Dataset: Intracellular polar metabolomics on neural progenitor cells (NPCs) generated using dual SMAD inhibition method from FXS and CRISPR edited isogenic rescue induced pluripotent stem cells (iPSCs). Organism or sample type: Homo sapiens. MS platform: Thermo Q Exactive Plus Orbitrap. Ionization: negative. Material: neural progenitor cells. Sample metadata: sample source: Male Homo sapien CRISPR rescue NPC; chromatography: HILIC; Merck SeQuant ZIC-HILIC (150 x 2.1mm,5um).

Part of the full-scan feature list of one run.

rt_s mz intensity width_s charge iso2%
249 162.041 1.3e5 130 - -
251 218.068 9.4e4 50 - -
251 154.086 7.9e4 62 - -
251 153.055 7.7e4 10 - -
251 174.961 7.6e4 26 - -
251 139.974 7.4e4 24 - -
252 201.088 2.5e5 20 - -
252 117.045 1.0e5 36 - -
253 305.978 2.9e5 10 - -
253 220.101 1.9e5 13 - -
253 155.045 1.2e5 24 - -
253 189.033 1.1e5 16 - -
253 170.081 7.5e4 30 - -
255 96.984 1.1e5 33 - -
255 272.883 9.3e4 69 - -
256 80.964 7.7e5 17 - -
256 76.003 3.9e5 7 - -
256 100.998 1.2e5 10 - -
256 104.024 1.1e5 10 - -
256 94.040 1.1e5 9 - -
256 79.029 1.0e5 9 - -
256 123.066 9.6e4 7 - -
258 117.018 8.6e5 287 - -
258 176.046 1.5e5 27 - -
258 97.003 1.1e5 14 - -
258 151.061 1.1e5 20 - -
258 205.073 1.1e5 57 - -
258 158.054 1.0e5 26 - -
258 137.046 1.0e5 16 - -
258 108.032 1.0e5 9 - -
258 84.027 9.8e4 19 - -
258 160.070 9.7e4 6 - -
258 212.057 9.6e4 45 - -
258 180.077 9.1e4 20 - -
258 165.041 8.5e4 13 - -
258 154.061 7.8e4 16 - -
258 189.041 7.5e4 11 - -
259 110.974 7.2e5 16 - -
259 213.089 4.6e5 13 - -
259 189.003 2.4e5 26 - -
259 188.093 1.5e5 7 - -
259 139.003 1.3e5 142 - -
259 118.003 1.2e5 19 - -
259 172.070 1.1e5 13 - -
259 140.045 1.1e5 17 - -
259 197.083 1.1e5 4 - -
259 144.019 1.1e5 17 - -
259 122.071 1.0e5 24 - -
259 100.003 9.5e4 17 - -
259 119.043 9.2e4 16 - -
259 197.057 8.6e4 6 - -
259 216.052 8.3e4 13 - -
259 149.071 7.8e4 13 - -
259 153.066 7.3e4 24 - -
259 238.085 7.2e4 9 - -
261 218.087 2.2e5 20 - -
261 249.055 1.0e5 20 - -
261 215.093 1.0e5 19 - -
261 74.992 1.0e5 53 - -
261 90.026 8.9e4 7 - -
262 147.055 1.4e5 83 - -
262 155.001 1.2e5 11 - -
262 256.059 8.3e4 20 - -
263 218.120 1.2e5 9 - -
265 218.113 5.8e5 19 - -
265 85.028 5.5e5 85 - -
265 219.100 3.8e5 24 - -
265 318.029 2.7e5 23 - -
265 445.200 2.4e5 16 - -
265 218.207 1.7e5 6 - -
265 218.082 1.6e5 6 - -
265 221.111 1.4e5 19 - -
265 218.138 1.1e5 10 - -
265 429.191 1.1e5 26 - -
265 530.280 9.3e4 29 1 -
265 160.070 8.9e4 13 - -
265 152.034 8.8e4 122 - -
265 72.008 8.5e4 10 - -
265 296.081 7.5e4 7 - -
266 73.028 6.3e5 7 - -
266 254.080 1.3e5 27 - -
266 139.039 1.1e5 122 - -
266 190.061 1.1e5 9 - -
266 147.085 1.0e5 17 - -
266 131.044 7.7e4 9 - -
266 71.048 7.3e4 6 - -
267 560.220 7.7e4 29 - -
268 240.085 4.3e5 24 - -
268 72.992 1.7e5 54 - -
268 172.051 8.8e4 13 - -
268 459.197 6.7e5 19 1 4
269 322.077 4.5e5 22 - -
269 281.099 2.9e5 24 - -
269 321.081 1.3e5 24 - -
269 262.067 9.1e4 27 - -
269 127.003 7.8e4 10 - -
269 544.296 8.8e4 29 - -
269 221.005 8.1e4 35 - -
271 218.069 1.7e5 9 - -
271 79.029 1.4e5 19 - -
271 223.073 1.3e5 16 - -
271 165.066 1.2e5 209 - -
271 309.113 1.0e5 24 - -
271 186.041 8.4e4 7 - -
271 154.086 8.2e4 17 - -
271 206.068 7.8e4 6 - -
271 187.073 7.5e4 7 - -
271 820.571 7.2e4 6 - -
271 400.055 2.1e5 23 - -
272 130.050 4.3e5 6 - -
272 218.117 2.3e5 19 - -
272 218.000 1.7e5 13 - -
272 278.070 9.8e4 26 - -
272 456.235 9.6e4 27 - -
272 133.991 8.2e4 14 - -
272 136.998 8.1e4 20 - -
273 243.081 2.7e5 17 - -
273 166.050 1.1e5 67 - -
275 133.051 7.4e5 7 - -
275 84.950 3.6e5 11 - -
275 218.082 1.5e5 6 - -
275 218.120 1.0e5 7 - -
275 180.041 7.8e4 19 - -
275 187.108 7.2e4 6 - -
275 111.044 7.2e4 11 - -
276 80.964 7.8e5 7 - -
276 106.048 8.3e4 6 - -
276 157.013 8.0e4 14 - -
276 217.073 7.5e4 13 - -
278 148.006 3.9e5 19 - -
278 251.078 2.4e5 18 - -
278 116.070 1.0e5 163 - -
278 452.036 1.0e5 36 - -
278 150.055 8.9e4 6 - -
278 218.136 8.3e4 7 - -
279 89.042 1.1e5 21 - -
279 435.199 8.8e4 14 - -
279 154.050 8.0e4 11 - -
281 470.046 3.5e5 35 1 -
281 218.207 1.1e5 6 - -
282 90.008 8.5e5 41 - -
282 181.050 6.0e5 17 - -
282 200.057 2.2e5 54 - -
282 218.068 1.1e5 7 - -
283 124.050 8.6e5 10 - -
283 108.019 6.9e5 10 - -
283 177.077 6.8e5 6 - -
283 172.062 6.3e5 9 - -
283 202.073 5.3e5 6 - -
283 160.051 5.2e5 7 - -
283 119.024 4.3e5 7 - -
283 116.024 4.2e5 7 - -
283 158.046 4.0e5 7 - -
283 200.094 3.5e5 7 - -
283 76.003 3.4e5 7 - -
283 120.019 3.4e5 6 - -
283 201.078 3.2e5 23 - -
283 94.003 3.0e5 6 - -
283 138.030 2.9e5 10 - -
283 188.057 2.9e5 24 - -
283 152.045 2.9e5 7 - -
283 135.066 2.9e5 6 - -
283 119.060 2.8e5 41 - -
283 89.013 2.7e5 7 - -
283 228.089 2.7e5 6 - -
283 174.066 2.7e5 6 - -
283 162.078 2.5e5 11 - -
283 158.071 2.3e5 9 - -
283 151.061 2.1e5 6 - -
283 205.072 2.1e5 6 - -
283 199.073 2.1e5 7 - -
283 166.061 2.0e5 21 - -
283 243.100 2.0e5 3 - -
283 176.046 2.0e5 6 - -
283 142.040 1.9e5 7 - -
283 148.062 1.9e5 73 - -
283 147.030 1.8e5 7 - -
283 226.073 1.8e5 4 - -
283 188.093 1.8e5 9 - -
283 97.003 1.8e5 6 - -
283 177.041 1.7e5 19 - -
283 98.035 1.7e5 6 - -
283 153.030 1.7e5 11 - -
283 104.024 1.7e5 7 - -
283 252.100 1.6e5 4 - -
283 224.094 1.6e5 6 - -
283 94.040 1.6e5 6 - -
283 140.045 1.5e5 16 - -
283 137.046 1.5e5 6 - -
283 115.014 1.5e5 16 - -
283 115.050 1.5e5 7 - -
283 227.105 1.5e5 5 - -
283 187.072 1.4e5 20 - -
283 232.084 1.4e5 5 - -
283 122.071 1.4e5 29 - -
283 203.057 1.4e5 80 - -
283 118.003 1.3e5 10 - -
283 84.027 1.3e5 7 - -
283 149.054 1.3e5 6 - -
283 170.046 1.3e5 23 - -
